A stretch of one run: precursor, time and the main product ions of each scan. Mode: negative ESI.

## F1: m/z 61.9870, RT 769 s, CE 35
{61.9872, 100.0} {61.9952, 22.5}

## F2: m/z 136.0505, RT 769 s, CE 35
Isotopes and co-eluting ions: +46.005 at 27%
{65.0133, 38.5} {65.9972, 21.1} {66.8977, 23.3} {67.0290, 25.9} {69.0940, 26.3} {72.0007, 22.7} {72.0821, 21.6} {78.9577, 26.6} {91.0492, 67.0} {92.0463, 28.5} {96.0315, 37.0} {117.9772, 20.1} {118.0398, 34.6} {136.0506, 100.0}

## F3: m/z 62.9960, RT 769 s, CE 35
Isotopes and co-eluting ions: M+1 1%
{60.9918, 0.6} {62.9961, 100.0}

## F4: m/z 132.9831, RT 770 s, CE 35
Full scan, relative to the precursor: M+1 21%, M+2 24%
{65.0133, 0.8} {74.9926, 8.6} {89.0362, 0.6} {91.0288, 1.1} {93.0001, 2.6} {106.0397, 0.6} {132.9833, 100.0}

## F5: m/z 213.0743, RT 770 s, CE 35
{63.9612, 9.6} {64.9690, 20.5} {65.9684, 1.6} {66.9649, 0.7} {92.0493, 2.9} {93.0527, 3.3} {134.0271, 0.5} {136.0428, 2.6} {137.0463, 1.6} {141.0005, 3.3} {142.0042, 4.7} {146.0964, 1.0} {147.0998, 7.8} {148.1123, 1.5} {149.1155, 11.3} {156.0115, 1.6} {157.0152, 2.2} {213.0780, 100.0}

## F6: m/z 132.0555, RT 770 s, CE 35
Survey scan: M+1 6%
{58.9511, 3.1} {61.9749, 2.8} {64.0180, 6.9} {65.0132, 12.9} {67.0289, 56.2} {71.0126, 19.5} {72.0081, 3.2} {74.9925, 28.9} {81.0445, 19.1} {88.0391, 100.0} {91.0289, 80.7} {93.0000, 4.4} {105.0446, 23.5} {114.0184, 5.1} {115.0024, 28.7} {132.0556, 74.2}

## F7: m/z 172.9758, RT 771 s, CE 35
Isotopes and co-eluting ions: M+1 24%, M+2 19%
{65.0133, 2.9} {74.9925, 52.0} {90.9701, 11.3} {132.0557, 4.2} {132.9832, 100.0} {133.9840, 3.2} {146.0351, 2.7} {154.9465, 19.2} {154.9588, 3.4} {172.9760, 92.4}

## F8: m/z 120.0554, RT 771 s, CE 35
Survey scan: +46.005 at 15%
{61.9871, 3.5} {65.0133, 4.1} {68.9632, 1.7} {79.0288, 4.3} {105.0319, 1.9} {120.0555, 100.0}

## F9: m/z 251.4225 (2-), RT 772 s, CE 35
{74.9926, 37.1} {202.9474, 37.7} {203.9465, 24.9} {212.4632, 24.7} {215.9373, 63.1} {216.4378, 64.2} {216.9360, 49.4} {218.4799, 29.3} {218.4926, 71.6} {224.9426, 46.3} {225.4426, 100.0} {225.9416, 93.5} {237.9323, 40.2} {238.4328, 49.9} {238.9319, 83.9} {251.4227, 27.3} {276.9427, 76.8} {277.9432, 42.3}

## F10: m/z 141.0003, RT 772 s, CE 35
{63.9613, 5.1} {74.9926, 100.0} {75.9933, 3.5} {141.0004, 3.9}

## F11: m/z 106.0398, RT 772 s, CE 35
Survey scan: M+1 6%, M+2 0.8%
{59.9952, 1.7} {64.0181, 10.1} {65.0133, 14.8} {79.0289, 0.9} {103.9191, 0.6} {106.0399, 100.0}

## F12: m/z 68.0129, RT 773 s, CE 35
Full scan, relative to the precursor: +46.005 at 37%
{50.0024, 34.4} {65.9973, 2.3} {68.0129, 100.0}

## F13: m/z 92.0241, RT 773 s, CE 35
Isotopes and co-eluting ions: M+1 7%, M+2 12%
{50.0024, 10.7} {54.9138, 3.2} {60.0224, 2.7} {65.0133, 100.0} {66.9518, 3.4} {69.0195, 3.4} {75.9892, 3.6} {92.0241, 78.5}

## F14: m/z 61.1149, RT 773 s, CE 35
{60.9918, 100.0}

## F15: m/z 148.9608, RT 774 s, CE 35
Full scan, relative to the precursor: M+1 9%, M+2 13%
{74.9926, 56.6} {75.9933, 1.9} {90.9700, 1.4} {106.0401, 1.3} {148.9609, 100.0}

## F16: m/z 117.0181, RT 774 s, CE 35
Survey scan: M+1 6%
{73.0282, 100.0} {90.0085, 5.9} {99.0075, 9.4} {99.9245, 8.3} {117.0181, 19.6}

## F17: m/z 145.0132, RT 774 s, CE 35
{77.0133, 13.6} {78.8971, 6.4} {83.0491, 6.2} {101.0232, 11.1} {118.0399, 100.0}

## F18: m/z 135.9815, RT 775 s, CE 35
{51.9414, 5.3} {76.9901, 5.9} {91.0492, 16.3} {96.0316, 9.0} {99.0709, 5.6} {109.0394, 10.7} {117.1274, 4.9} {118.0400, 8.1} {133.9844, 9.3} {135.9817, 100.0}

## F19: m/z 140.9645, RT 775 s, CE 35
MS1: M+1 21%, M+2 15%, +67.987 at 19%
{63.9613, 5.4} {74.9926, 100.0} {75.9935, 2.1}

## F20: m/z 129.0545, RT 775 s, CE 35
{57.0334, 59.4} {58.9562, 52.1} {65.0134, 83.6} {78.9183, 49.7} {83.0490, 54.7} {85.0280, 100.0} {91.9660, 52.2} {111.1469, 62.7} {122.1536, 48.5}

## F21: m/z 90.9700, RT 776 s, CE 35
{50.0024, 3.4} {52.8935, 0.7} {59.9661, 1.3} {74.9895, 9.5} {82.9585, 0.7} {90.9701, 100.0}

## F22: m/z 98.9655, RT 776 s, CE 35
{64.0766, 97.9} {96.0850, 100.0}

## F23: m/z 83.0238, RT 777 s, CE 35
{65.0134, 1.1} {65.9973, 0.8} {66.9580, 1.1} {69.0436, 0.5} {83.0238, 100.0}

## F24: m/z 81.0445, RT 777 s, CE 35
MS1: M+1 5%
{64.0181, 5.0} {65.0133, 17.1} {78.9579, 19.1} {81.0446, 100.0}

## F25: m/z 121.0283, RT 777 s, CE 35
{65.0133, 13.3} {65.9972, 50.3} {76.0383, 79.7} {93.0334, 59.2} {94.0393, 14.7} {94.9918, 16.6} {121.0282, 100.0}

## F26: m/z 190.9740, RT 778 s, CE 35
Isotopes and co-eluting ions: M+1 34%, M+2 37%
{74.9926, 0.6} {90.9701, 2.1} {132.9832, 1.7} {150.9586, 1.4} {164.9386, 4.6} {190.9742, 100.0}

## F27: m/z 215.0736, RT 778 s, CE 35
{65.9570, 12.8} {66.9648, 22.1} {74.9925, 3.1} {92.0493, 2.5} {93.0526, 3.7} {132.9832, 2.5} {138.0385, 2.9} {139.0416, 2.3} {142.9962, 3.7} {144.0000, 4.3} {144.0078, 4.4} {147.0997, 7.4} {148.9609, 15.3} {149.1155, 13.4} {159.0106, 2.9} {174.9403, 4.0} {192.9515, 2.4} {215.0735, 100.0}

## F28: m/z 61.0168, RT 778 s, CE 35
{60.9918, 100.0}

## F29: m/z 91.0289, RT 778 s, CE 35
{50.0024, 25.0} {59.9661, 9.3} {74.9895, 83.7} {91.0289, 100.0}

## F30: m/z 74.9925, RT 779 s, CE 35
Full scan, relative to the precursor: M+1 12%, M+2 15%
{74.9926, 100.0}

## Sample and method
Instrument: Q Exactive
Study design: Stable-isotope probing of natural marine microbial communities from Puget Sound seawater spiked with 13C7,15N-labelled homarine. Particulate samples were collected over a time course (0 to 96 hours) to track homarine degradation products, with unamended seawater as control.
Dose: 90 nM
Setting: Puget Sound seawater, 8 m depth, summer
Latitude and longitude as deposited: 48.15 N, 123.01 W
Material: marine particulate matter on filter
Treatment: 13C7,15N-labelled homarine
Method: HILIC negative mode DDA
Time: 12 hours
Dataset: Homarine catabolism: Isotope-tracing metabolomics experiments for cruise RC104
